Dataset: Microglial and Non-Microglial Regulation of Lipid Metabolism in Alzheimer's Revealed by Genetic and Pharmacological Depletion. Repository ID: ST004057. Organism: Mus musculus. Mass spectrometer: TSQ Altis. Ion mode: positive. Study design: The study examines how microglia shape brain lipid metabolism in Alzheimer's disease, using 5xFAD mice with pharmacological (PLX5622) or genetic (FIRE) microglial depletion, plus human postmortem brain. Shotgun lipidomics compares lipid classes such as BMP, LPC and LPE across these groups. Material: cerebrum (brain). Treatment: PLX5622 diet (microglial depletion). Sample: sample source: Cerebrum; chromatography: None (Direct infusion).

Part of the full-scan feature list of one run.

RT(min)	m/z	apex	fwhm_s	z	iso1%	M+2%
5.92	778.3	1.1e6	8	-	-	-
5.92	827.1	4.0e5	6	-	-	-
5.92	912.2	2.9e5	20	-	-	-
5.95	971.9	3.0e5	22	-	-	-
5.95	661.5	2.9e5	24	-	-	-
5.96	962.7	3.3e5	32	-	-	-
5.96	956.4	3.1e5	13	-	-	-
5.96	981.7	3.0e5	65	-	-	-
5.96	866.2	2.9e5	8	-	-	-
5.99	691.2	3.4e5	17	-	-	-
6.00	982.3	2.9e5	18	-	-	-
6.01	894.6	3.1e5	7	-	-	-
6.03	746.3	9.2e5	9	-	-	-
6.04	934.7	3.0e5	42	-	-	-
6.05	895.5	3.9e5	36	-	-	-
6.05	905.6	3.5e5	29	-	-	-
6.05	715.6	3.0e5	26	-	-	-
6.05	887.1	3.0e5	18	-	-	-
6.05	960.1	2.9e5	16	-	-	-
6.05	978.4	2.9e5	10	-	-	-
6.07	718.8	3.1e5	14	-	-	-
6.08	921.4	3.1e5	29	-	-	-
6.08	880.9	3.0e5	10	-	-	-
6.09	746.6	1.3e6	37	-	-	-
6.09	865.6	3.9e5	317	-	-	-
6.09	929.6	3.1e5	22	-	-	-
6.09	645.2	2.9e5	6	-	-	-
6.11	949.0	3.1e5	12	-	-	-
6.11	898.1	3.0e5	15	-	-	-
6.11	958.1	3.0e5	14	-	-	-
6.11	920.7	2.9e5	11	-	-	-
6.12	749.4	1.0e6	222	-	-	-
6.12	828.8	7.2e5	6	-	-	-
6.12	938.6	3.0e5	47	-	-	-
6.12	604.0	2.9e5	5	-	-	-
6.13	868.6	4.4e5	59	1	85	-
6.13	690.7	3.3e5	22	-	-	-
6.13	717.8	3.1e5	9	-	-	-
6.15	729.5	3.5e5	34	-	-	-
6.15	615.4	3.1e5	23	-	-	-
6.16	911.6	3.3e5	53	-	-	-
6.17	894.3	3.2e5	6	-	-	-
6.17	932.4	3.1e5	18	-	-	-
6.17	940.6	3.0e5	10	1	88	-
6.17	714.5	2.9e5	214	-	-	-
6.19	924.6	3.4e5	51	-	-	-
6.19	912.2	3.1e5	10	-	-	-
6.19	918.2	3.0e5	7	-	-	-
6.20	826.6	7.1e5	55	-	-	-
6.20	946.6	3.6e5	74	-	-	-
6.20	945.9	3.2e5	42	-	-	-
6.21	674.8	5.3e5	7	-	-	-
6.21	865.8	4.0e5	7	-	-	-
6.21	927.4	3.3e5	6	-	-	-
6.21	918.6	3.2e5	64	-	-	-
6.21	881.3	3.0e5	18	-	-	-
6.21	613.3	2.9e5	23	-	-	-
6.23	747.9	5.7e5	5	-	-	-
6.23	893.6	3.3e5	33	-	-	-
6.23	889.0	3.3e5	10	-	-	-
6.23	972.6	3.2e5	16	-	-	-
6.24	647.5	3.3e5	208	-	-	-
6.24	728.0	3.2e5	20	-	-	-
6.24	997.8	2.9e5	35	-	-	-
6.25	624.7	3.6e5	12	-	-	-
6.25	992.5	3.1e5	211	-	-	-
6.25	677.6	3.1e5	4	-	-	-
6.25	975.2	3.0e5	11	1	72	-
6.27	913.8	7.7e5	80	-	-	-
6.27	891.5	3.1e5	38	-	-	-
6.28	890.1	3.0e5	7	1	89	-
6.28	957.3	3.0e5	28	-	-	-
6.28	971.9	2.9e5	22	-	-	-
6.29	603.9	3.0e5	14	-	-	-
6.29	952.5	3.0e5	84	-	-	-
6.31	934.2	3.0e5	22	-	-	-
6.32	969.5	3.4e5	51	-	-	-
6.32	921.6	3.2e5	172	-	-	-
6.32	958.6	2.9e5	21	-	-	-
6.33	629.7	4.8e5	6	-	-	-
6.33	676.5	4.5e5	15	-	-	-
6.33	894.6	3.9e5	45	-	-	-
6.33	927.8	2.9e5	10	-	-	-
6.35	746.6	1.3e6	31	-	-	-
6.35	691.2	3.7e5	14	-	-	-
6.35	944.7	3.2e5	13	-	-	-
6.35	926.9	2.9e5	21	-	-	-
6.36	751.3	4.6e5	9	-	-	-
6.36	930.5	3.2e5	71	-	-	-
6.36	941.5	2.9e5	5	-	-	-
6.37	954.7	3.6e5	15	-	-	-
6.37	970.6	3.5e5	19	-	-	-
6.37	865.7	3.4e5	8	-	-	-
6.37	922.8	3.2e5	26	-	-	-
6.37	901.9	3.1e5	13	-	-	-
6.40	858.4	3.3e5	6	-	-	-
6.41	732.0	3.8e5	10	-	-	-
6.41	970.3	3.2e5	17	1	97	-
6.41	951.9	3.0e5	179	1	80	-
6.43	717.7	4.1e5	25	-	-	-
6.43	975.6	3.0e5	19	-	-	-
6.43	960.5	3.0e5	19	-	-	-
6.43	936.6	2.9e5	15	-	-	-
6.44	829.6	5.6e5	25	-	-	-
6.44	912.5	4.0e5	12	-	-	-
6.44	943.7	3.4e5	203	-	-	-
6.44	619.3	3.1e5	55	-	-	-
6.45	826.7	5.8e5	4	-	-	-
6.45	601.6	4.5e5	8	-	-	-
6.45	677.2	3.6e5	70	-	-	-
6.45	618.8	3.5e5	28	-	-	-
6.45	687.9	3.3e5	14	-	-	-
6.45	605.6	3.3e5	14	-	-	-
6.45	625.4	3.1e5	13	-	-	-
6.45	603.0	2.9e5	4	-	-	-
6.45	933.4	2.9e5	9	-	-	-
6.47	710.5	1.1e6	88	-	-	-
6.47	725.0	6.9e5	7	-	-	-
6.47	830.8	4.9e5	6	-	-	-
6.47	633.1	3.1e5	8	-	-	-
6.48	748.9	7.0e5	11	-	-	-
6.48	859.6	4.5e5	234	-	-	-
6.48	910.0	3.0e5	5	-	-	-
6.49	959.9	3.0e5	28	-	-	-
6.51	877.6	3.8e5	443	-	-	-
6.51	910.7	3.7e5	154	-	-	-
6.51	624.8	3.4e5	8	-	-	-
6.51	941.2	3.1e5	22	-	-	-
6.51	954.4	3.0e5	28	-	-	-
6.52	727.6	4.3e5	42	-	-	-
6.52	935.7	3.0e5	33	-	-	-
6.53	717.2	3.9e5	162	-	-	-
6.53	984.6	3.5e5	53	-	-	-
6.55	778.4	1.2e6	14	-	-	-
6.55	941.7	3.0e5	14	-	-	-
6.56	729.9	3.4e5	8	-	-	-
6.56	715.6	3.2e5	26	-	-	-
6.56	871.3	3.0e5	5	-	-	-
6.56	987.0	2.9e5	32	-	-	-
6.57	908.7	3.6e5	12	-	-	-
6.57	929.1	3.2e5	12	-	-	-
6.57	933.7	3.0e5	20	-	-	-
6.57	859.0	2.9e5	8	-	-	-
6.59	779.0	9.0e5	10	-	-	-
6.59	667.1	3.4e5	22	-	-	-
6.59	939.0	3.0e5	25	-	-	-
6.60	633.6	3.3e5	166	-	-	-
6.60	922.4	3.0e5	75	-	-	-
6.60	719.7	2.9e5	16	-	-	-
6.60	880.2	2.9e5	14	-	-	-
6.61	903.6	3.6e5	373	-	-	-
6.61	967.5	3.1e5	18	-	-	-
6.63	876.6	4.6e5	59	-	-	-
6.63	691.2	4.0e5	6	-	-	-
6.63	730.2	3.9e5	10	-	-	-
6.63	651.2	3.9e5	9	-	-	-
6.63	938.6	3.4e5	35	-	-	-
6.63	937.6	3.1e5	162	-	-	-
6.64	890.6	3.4e5	204	-	-	-
6.64	630.5	2.9e5	185	-	-	-
6.64	903.3	2.9e5	18	-	-	-
6.65	858.6	4.5e5	20	-	-	-
6.65	874.2	3.4e5	20	-	-	-
6.67	998.4	3.2e5	335	-	-	-
6.67	936.8	2.9e5	14	-	-	-
6.67	960.3	2.9e5	8	-	-	-
6.68	884.0	3.8e5	6	-	-	-
6.68	895.8	3.5e5	10	-	-	-
6.68	883.1	3.5e5	5	-	-	-
6.68	900.1	3.1e5	6	-	-	-
6.69	865.6	4.3e5	159	-	-	-
6.69	896.3	3.5e5	13	-	-	-
6.69	908.7	3.5e5	158	-	-	-
6.69	613.3	2.9e5	19	-	-	-
6.71	749.0	8.4e5	14	-	-	-
6.71	893.6	3.4e5	41	-	-	-
6.71	891.6	3.2e5	27	-	-	-
6.71	882.2	3.2e5	6	-	-	-
6.71	940.2	3.1e5	11	-	-	-
6.71	649.4	3.0e5	150	-	-	-
6.71	934.9	3.0e5	14	-	-	-
6.71	659.6	2.9e5	22	-	-	-
6.72	603.4	4.2e5	227	-	-	-
6.72	689.3	3.7e5	180	-	-	-
6.72	981.6	3.5e5	19	-	-	-
6.72	728.4	3.4e5	17	-	-	-
6.72	926.5	3.4e5	58	1	93	-
6.72	719.4	3.4e5	26	-	-	-
6.72	677.4	3.0e5	21	-	-	-
6.72	966.6	2.9e5	175	1	87	-
6.73	858.5	4.5e5	7	-	-	-
6.73	637.5	4.2e5	10	-	-	-
6.73	721.5	4.0e5	208	-	-	-
6.73	949.6	2.9e5	236	-	-	-
6.75	886.6	3.6e5	208	1	89	-
6.75	718.6	3.4e5	48	-	-	-
6.75	890.2	3.0e5	12	-	-	-
6.76	621.3	4.0e5	195	-	-	-
6.76	897.1	3.8e5	10	-	-	-
6.76	922.6	3.3e5	157	-	-	-
